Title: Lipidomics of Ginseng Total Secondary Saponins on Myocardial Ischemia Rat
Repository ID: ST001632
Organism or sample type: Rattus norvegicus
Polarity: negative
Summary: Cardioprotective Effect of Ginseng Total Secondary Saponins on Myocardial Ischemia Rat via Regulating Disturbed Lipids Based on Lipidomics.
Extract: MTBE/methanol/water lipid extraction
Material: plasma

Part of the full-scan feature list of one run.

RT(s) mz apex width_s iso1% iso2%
555 826.559 2.9e4 10 47 32
556 853.578 2.5e4 10 41 -
557 1117.746 8.3e3 8 60 -
558 594.378 1.4e5 8 30 5
558 662.366 1.0e4 7 33 -
569 554.384 2.2e4 8 30 -
570 552.368 8.4e3 7 - -
573 473.283 8.1e3 7 32 -
577 582.379 6.2e4 15 28 -
588 836.588 4.4e4 9 46 11
589 740.493 8.2e4 13 35 7
589 723.503 7.4e4 7 36 9
589 853.578 5.2e4 11 41 10
589 713.474 4.6e4 11 39 27
589 826.559 3.8e4 8 38 31
602 712.397 8.7e3 7 44 -
603 596.394 4.2e4 8 31 4
610 622.410 1.4e4 7 27 -
614 713.474 5.6e4 9 36 34
614 853.578 5.0e4 7 41 11
614 826.559 4.4e4 7 41 25
616 465.305 1.3e5 5 31 4
616 533.293 9.6e3 9 25 -
620 712.398 2.7e4 5 46 9
620 758.403 1.7e4 7 47 -
620 775.393 1.5e4 4 - -
620 748.374 9.5e3 7 50 -
621 776.414 9.9e4 7 45 11
621 766.385 4.2e4 8 46 33
621 793.404 2.3e4 5 51 13
621 540.272 2.3e4 7 26 -
622 730.408 2.4e4 7 40 -
622 582.415 1.2e4 7 28 -
623 1012.667 8.7e3 5 71 -
624 627.409 7.9e3 10 28 -
625 740.493 9.0e4 9 36 8
625 853.578 5.2e4 8 45 10
625 713.474 5.0e4 9 - -
625 723.503 4.2e4 7 38 9
625 826.559 3.9e4 7 45 28
625 715.471 1.7e4 8 37 -
631 714.413 8.8e4 5 42 10
631 760.419 7.0e4 5 49 11
631 777.409 5.9e4 5 44 10
632 750.390 9.2e4 5 45 31
632 828.407 2.8e4 5 48 -
633 536.342 1.2e4 7 33 -
636 744.423 9.0e5 5 46 10
636 698.418 6.0e5 5 40 8
636 761.414 1.2e5 7 40 9
636 812.412 5.6e4 7 50 11
636 508.283 1.3e4 5 - -
637 734.395 4.1e5 7 43 30
637 783.435 1.9e4 5 44 -
645 551.360 2.1e4 7 40 -
648 624.425 3.0e4 5 38 -
652 650.441 2.5e4 7 36 -
659 740.493 8.3e4 10 33 9
659 713.474 4.7e4 12 39 31
659 853.578 3.5e4 10 46 11
659 826.559 3.0e4 11 39 24
662 762.427 1.1e4 5 47 -
666 509.331 8.2e3 5 - -
667 621.402 8.1e3 9 41 -
668 638.441 8.2e3 7 - -
678 879.478 1.2e4 5 59 -
678 714.413 1.0e4 7 44 -
678 862.488 8.5e3 5 39 -
679 579.391 2.5e5 7 34 5
679 647.379 1.0e4 7 44 -
681 605.407 1.4e4 7 35 -
685 652.457 4.2e4 5 37 -
687 678.472 1.0e4 7 - -
695 564.345 3.4e4 5 37 -
698 761.546 9.8e3 5 55 -
704 719.536 4.8e4 4 37 -
704 716.475 2.2e4 17 - -
704 709.507 1.9e4 3 - -
704 643.478 1.3e4 5 - -
705 738.509 7.7e4 5 40 9
705 531.351 3.9e4 5 32 5
705 723.504 2.7e4 17 - -
705 830.499 2.4e4 5 - -
705 574.452 2.3e4 6 - -
705 831.504 2.3e4 6 38 -
705 855.504 2.2e4 4 43 -
705 618.478 1.3e4 4 - -
705 725.435 1.2e4 5 50 40
705 769.504 9.9e3 5 - -
705 723.419 9.2e3 4 - -
705 616.463 8.8e3 5 - -
705 685.469 8.5e3 4 - -
705 505.351 8.2e3 5 - -
706 607.422 5.2e5 4 33 6
706 740.493 2.2e5 13 36 6
706 826.559 2.2e5 11 46 26
706 853.578 1.5e5 11 41 10
706 857.520 6.1e4 4 48 11
706 939.644 4.3e4 9 47 23
706 675.410 3.1e4 4 38 -
